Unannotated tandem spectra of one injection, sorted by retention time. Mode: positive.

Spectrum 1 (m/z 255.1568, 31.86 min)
105.068 [11], 107.086 [6], 108.986 [12], 109.098 [6], 110.982 [6], 120.953 [11], 123.076 [5], 129.069 [6], 137.091 [5], 144.960 [90], 145.962 [5], 146.956 [17], 146.992 [4], 147.075 [4], 171.967 [4], 172.955 [100], 173.963 [7], 174.954 [14]

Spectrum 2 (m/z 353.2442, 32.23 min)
105.069 [52], 108.092 [44], 109.068 [44], 109.093 [23], 111.075 [25], 119.084 [100], 121.104 [32], 123.081 [38], 131.088 [73], 133.099 [91], 143.084 [38], 145.098 [93], 157.103 [47], 159.115 [50], 163.066 [23], 164.870 [34], 169.103 [25], 201.153 [28]

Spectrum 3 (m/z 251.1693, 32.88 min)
105.072 [100], 107.093 [43], 115.049 [61], 116.994 [33], 118.077 [66], 119.086 [61], 120.956 [40], 121.100 [43], 125.099 [37], 128.058 [37], 129.067 [80], 132.051 [47], 134.074 [39], 137.095 [53], 141.065 [38], 142.074 [45], 161.023 [39], 196.054 [50]

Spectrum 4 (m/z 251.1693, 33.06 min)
103.059 [22], 104.065 [29], 105.041 [33], 105.071 [100], 107.083 [31], 109.098 [27], 116.058 [36], 116.997 [23], 117.067 [41], 119.084 [19], 121.098 [58], 123.074 [39], 128.066 [27], 129.063 [33], 131.079 [39], 134.054 [44], 145.092 [42], 147.077 [20]

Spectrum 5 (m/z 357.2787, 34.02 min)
125.107 [15], 126.093 [4], 144.960 [12], 172.956 [100], 173.959 [3]

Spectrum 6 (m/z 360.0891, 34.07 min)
125.108 [26], 126.097 [6], 144.960 [14], 146.958 [10], 172.956 [100], 173.959 [9], 174.953 [71], 175.955 [4]

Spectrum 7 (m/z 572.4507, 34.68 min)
107.085 [5], 109.100 [10], 119.086 [3], 121.102 [3], 125.095 [9], 133.099 [3], 153.090 [3], 171.100 [3], 184.070 [4], 215.129 [88], 215.222 [5], 215.262 [3], 216.130 [15], 217.131 [4], 281.174 [3], 283.263 [100], 284.269 [23], 285.263 [4]

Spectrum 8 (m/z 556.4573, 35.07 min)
104.105 [3], 109.102 [15], 119.085 [2], 149.130 [2], 199.132 [90], 199.256 [3], 200.135 [11], 201.143 [2], 283.262 [100], 284.266 [22], 285.270 [2]

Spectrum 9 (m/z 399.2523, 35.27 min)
101.057 [7], 105.073 [3], 107.085 [4], 109.100 [11], 111.039 [5], 119.087 [4], 121.099 [7], 124.999 [3], 131.083 [6], 135.116 [4], 145.097 [4], 149.137 [4], 155.039 [3], 163.109 [3], 283.264 [12], 311.292 [100], 312.297 [17], 312.365 [3]

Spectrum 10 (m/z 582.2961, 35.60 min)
104.108 [100], 105.108 [6], 111.044 [3], 111.075 [3], 123.113 [4], 184.076 [5], 229.139 [13], 257.118 [3], 283.272 [6], 284.273 [2], 299.142 [18], 311.288 [8]

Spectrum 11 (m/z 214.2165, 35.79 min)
102.954 [43], 103.061 [35], 105.071 [57], 109.096 [46], 117.062 [56], 119.085 [57], 123.079 [99], 123.100 [47], 129.067 [32], 141.072 [87], 141.113 [50], 143.086 [100], 155.084 [32], 158.095 [55], 166.992 [45], 168.037 [39], 170.101 [34], 171.078 [32]

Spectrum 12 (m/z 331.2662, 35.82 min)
103.051 [56], 104.102 [46], 107.090 [61], 109.065 [62], 116.056 [32], 117.062 [66], 119.077 [100], 119.104 [30], 123.075 [69], 123.113 [34], 133.105 [71], 135.074 [39], 144.096 [77], 145.099 [38], 166.077 [37], 172.118 [32], 211.123 [30], 236.119 [35]

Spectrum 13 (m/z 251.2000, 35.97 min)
102.032 [51], 105.068 [56], 107.083 [100], 108.078 [35], 109.064 [49], 109.097 [34], 117.064 [52], 119.083 [76], 127.057 [56], 128.063 [94], 130.072 [33], 133.098 [40], 139.072 [43], 142.078 [36], 149.091 [42], 161.087 [38], 191.998 [34], 237.107 [58]

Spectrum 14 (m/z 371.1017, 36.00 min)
101.059 [5], 133.016 [22], 147.064 [9], 149.052 [9], 207.033 [10], 222.940 [5], 248.989 [33], 249.992 [6], 250.969 [100], 251.970 [28], 252.968 [14], 265.020 [26], 266.017 [5], 267.003 [45], 268.002 [17], 269.001 [11], 281.053 [18], 282.048 [5]

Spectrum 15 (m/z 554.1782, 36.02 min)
147.063 [4], 199.133 [9], 207.033 [100], 208.032 [16], 209.031 [8], 223.064 [37], 224.065 [6], 265.018 [7], 267.000 [92], 268.000 [24], 268.996 [13], 281.051 [80], 282.053 [24], 283.050 [10], 311.293 [11], 342.023 [4], 355.071 [11], 356.069 [6]

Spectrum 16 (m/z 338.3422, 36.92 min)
104.110 [100], 106.071 [29], 107.089 [26], 112.990 [69], 119.006 [18], 121.108 [37], 123.113 [42], 133.096 [30], 134.086 [23], 136.940 [35], 146.968 [17], 162.104 [19], 162.943 [41], 172.951 [19], 192.969 [44], 206.995 [34], 248.988 [20], 265.030 [19]

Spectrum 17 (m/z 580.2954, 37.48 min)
104.108 [100], 105.110 [7], 109.103 [4], 124.998 [3], 136.928 [6], 162.945 [53], 163.016 [5], 174.945 [5], 184.072 [19], 185.080 [3], 192.952 [11], 268.023 [4], 282.282 [5], 283.999 [5], 311.291 [4], 419.191 [13], 431.184 [7], 478.267 [3]

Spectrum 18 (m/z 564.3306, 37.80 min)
104.107 [100], 120.996 [13], 184.074 [10], 222.993 [51], 228.044 [11], 232.012 [11], 246.046 [85], 284.065 [22], 369.172 [30], 371.195 [11], 387.184 [38], 388.179 [15], 405.197 [11], 431.218 [34], 443.206 [17], 490.294 [16], 491.284 [16], 546.314 [16]

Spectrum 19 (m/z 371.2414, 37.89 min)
101.015 [69], 105.074 [63], 106.991 [54], 114.990 [53], 133.095 [48], 153.047 [70], 158.902 [59], 159.115 [52], 195.091 [64], 202.078 [45], 206.816 [79], 211.897 [57], 236.094 [100], 241.899 [73], 259.322 [76], 275.164 [68], 287.172 [44], 293.184 [53]

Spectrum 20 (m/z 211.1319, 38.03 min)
103.955 [28], 104.954 [50], 105.067 [47], 107.054 [44], 116.994 [100], 117.019 [35], 119.087 [91], 122.916 [30], 127.030 [33], 129.002 [23], 131.080 [21], 133.890 [27], 134.901 [28], 140.040 [22], 140.955 [33], 145.093 [62], 152.067 [65], 176.835 [24]

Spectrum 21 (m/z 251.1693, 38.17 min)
106.985 [35], 107.048 [28], 107.087 [71], 109.073 [29], 116.069 [64], 116.996 [100], 119.047 [49], 122.095 [48], 122.121 [26], 130.920 [28], 132.906 [33], 134.890 [42], 142.063 [34], 152.903 [30], 160.110 [49], 196.062 [32], 208.052 [25], 208.954 [44]

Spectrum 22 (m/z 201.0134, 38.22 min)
103.013 [31], 105.067 [73], 105.115 [27], 106.024 [28], 109.048 [46], 113.965 [66], 116.057 [42], 118.913 [39], 120.953 [38], 121.090 [100], 122.944 [57], 122.970 [42], 130.051 [27], 135.093 [50], 137.143 [24], 138.898 [52], 144.907 [43], 159.905 [25]

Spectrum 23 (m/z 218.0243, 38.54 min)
100.933 [39], 100.959 [25], 102.944 [66], 112.968 [37], 113.961 [56], 117.066 [29], 118.919 [100], 118.944 [37], 122.937 [41], 123.016 [32], 133.912 [28], 135.925 [41], 140.050 [28], 165.059 [30], 170.877 [49], 176.061 [29], 182.896 [45], 200.925 [31]

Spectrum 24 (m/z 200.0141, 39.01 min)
100.933 [100], 100.990 [19], 108.049 [75], 113.961 [21], 116.995 [26], 117.049 [42], 120.953 [55], 123.077 [40], 167.077 [23], 171.065 [19], 174.195 [23], 182.064 [17]

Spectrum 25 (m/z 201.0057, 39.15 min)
100.952 [100], 103.023 [28], 109.061 [23], 111.041 [53], 112.945 [26], 118.039 [47], 120.077 [75], 121.027 [49], 122.948 [62], 130.921 [49], 132.907 [53], 134.881 [20], 140.951 [34], 141.022 [30], 141.066 [19], 143.977 [24], 151.060 [25], 155.069 [22]

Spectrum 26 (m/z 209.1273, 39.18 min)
103.051 [42], 105.026 [100], 105.073 [56], 106.925 [33], 107.076 [48], 109.072 [44], 110.064 [65], 114.994 [30], 117.001 [34], 120.950 [40], 127.052 [49], 127.948 [55], 132.899 [73], 133.911 [37], 134.888 [32], 134.918 [33], 152.909 [47], 162.999 [47]

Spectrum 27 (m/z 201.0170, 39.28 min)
100.934 [49], 101.964 [19], 104.054 [53], 107.079 [67], 111.038 [33], 113.963 [100], 114.953 [56], 114.994 [17], 121.083 [26], 122.934 [20], 123.080 [27], 123.097 [18], 128.054 [29], 145.097 [19], 145.135 [18], 145.182 [18], 146.055 [22], 160.034 [18]

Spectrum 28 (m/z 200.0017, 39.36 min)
100.931 [100], 102.033 [66], 102.952 [35], 114.958 [97], 115.055 [87], 115.976 [96], 117.050 [46], 120.086 [74], 120.951 [42], 121.971 [44], 126.935 [42], 128.009 [59], 128.029 [43], 130.965 [69], 136.995 [32], 140.046 [61], 153.095 [31], 156.050 [51]

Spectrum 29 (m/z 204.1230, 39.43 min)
103.032 [100], 103.050 [76], 104.061 [44], 105.063 [43], 106.998 [40], 112.999 [67], 117.059 [71], 121.038 [90], 122.092 [55], 122.116 [47], 130.025 [55], 142.065 [52], 144.080 [81], 148.121 [50], 150.016 [85], 151.004 [55], 152.057 [54], 161.100 [62]

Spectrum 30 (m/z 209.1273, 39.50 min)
102.925 [16], 103.011 [100], 105.958 [20], 107.072 [36], 115.048 [82], 128.058 [23], 129.962 [33], 130.938 [21], 133.904 [18], 134.893 [48], 136.077 [39], 140.094 [56], 143.067 [22], 153.052 [21], 157.058 [39], 164.042 [19], 174.863 [22], 192.955 [17]

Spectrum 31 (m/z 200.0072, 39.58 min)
100.930 [100], 105.958 [44], 112.968 [52], 113.961 [46], 113.983 [36], 117.053 [32], 119.014 [21], 120.953 [79], 127.050 [41], 128.055 [28], 139.058 [41], 153.058 [28], 154.060 [76], 154.082 [42], 154.121 [21], 162.982 [25], 170.805 [67], 194.955 [21]

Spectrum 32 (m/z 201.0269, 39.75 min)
100.930 [31], 101.948 [13], 105.073 [28], 108.042 [19], 110.960 [38], 112.966 [39], 113.961 [100], 116.970 [20], 118.911 [34], 121.088 [49], 130.136 [13], 134.895 [47], 138.908 [43], 140.149 [13], 146.103 [14], 153.073 [14], 153.095 [14], 157.000 [37]

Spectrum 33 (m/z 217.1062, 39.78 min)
100.931 [43], 113.974 [33], 114.981 [91], 116.927 [50], 116.977 [34], 118.914 [67], 119.059 [54], 119.973 [43], 122.934 [61], 123.080 [100], 128.871 [44], 128.938 [62], 140.902 [33], 142.993 [44], 143.017 [39], 171.087 [68], 172.118 [38], 205.098 [67]

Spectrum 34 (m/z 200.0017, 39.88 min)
100.933 [100], 100.959 [26], 100.994 [37], 101.950 [37], 103.965 [31], 104.952 [85], 104.983 [30], 109.050 [37], 114.960 [46], 115.958 [27], 116.978 [44], 120.079 [56], 120.123 [28], 121.090 [28], 128.061 [39], 129.044 [45], 139.053 [62], 143.058 [28]

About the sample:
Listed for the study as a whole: rat, mouse
Acquired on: 6530 QTOF/MS
Preparation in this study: Plasma samples from orally dosed animals analysed by LC-MS/MS on an Agilent 6530 QTOF.
Sample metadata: material: plasma; time: 2 h
Study: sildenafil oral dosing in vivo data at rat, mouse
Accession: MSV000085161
